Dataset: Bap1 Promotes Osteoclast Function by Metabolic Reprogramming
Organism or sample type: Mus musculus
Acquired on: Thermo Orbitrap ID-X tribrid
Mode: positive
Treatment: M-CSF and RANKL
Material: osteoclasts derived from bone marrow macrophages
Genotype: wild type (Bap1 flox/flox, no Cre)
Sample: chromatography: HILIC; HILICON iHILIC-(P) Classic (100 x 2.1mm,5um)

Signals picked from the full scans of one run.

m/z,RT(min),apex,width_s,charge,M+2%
261.156,6.88,1.7e4,9,-,-
262.051,6.88,1.5e4,17,-,-
475.726,6.88,1.2e4,9,-,-
98.060,6.88,9.2e3,24,-,-
257.149,6.88,6.3e3,28,-,-
218.149,6.91,1.5e5,9,-,-
428.176,6.91,5.3e4,11,-,-
248.088,6.91,3.1e4,11,-,-
646.033,6.91,2.9e4,9,3,-
567.791,6.91,2.7e4,9,2,-
292.103,6.91,2.2e4,9,-,-
373.232,6.91,2.0e4,9,-,-
262.655,6.91,2.0e4,9,-,-
535.791,6.91,1.7e4,7,-,-
369.225,6.91,1.6e4,9,-,-
514.274,6.91,1.3e4,7,-,-
301.151,6.91,1.2e4,9,-,-
172.072,6.91,1.1e4,13,-,-
305.027,6.91,1.1e4,9,-,-
465.078,6.94,5.9e4,9,-,-
381.700,6.94,5.8e4,11,2,-
276.167,6.94,5.3e4,11,-,-
722.360,6.94,4.7e4,11,3,-
434.225,6.94,3.6e4,11,-,-
462.231,6.94,3.5e4,9,-,-
146.118,6.94,2.7e4,19,-,-
375.199,6.94,2.6e4,9,-,-
319.667,6.94,1.7e4,11,-,-
367.192,6.94,1.5e4,9,-,-
190.107,6.94,1.5e4,94,-,-
120.081,6.94,1.5e4,113,-,-
199.132,6.94,1.4e4,11,-,-
446.236,6.94,1.3e4,13,-,-
325.056,6.94,1.3e4,9,-,-
474.267,6.94,1.1e4,19,-,-
111.080,6.94,1.1e4,42,-,-
296.116,6.94,9.5e3,17,-,-
268.048,6.97,6.5e4,11,-,-
442.739,6.97,5.6e4,11,2,-
173.478,6.97,4.4e4,17,-,-
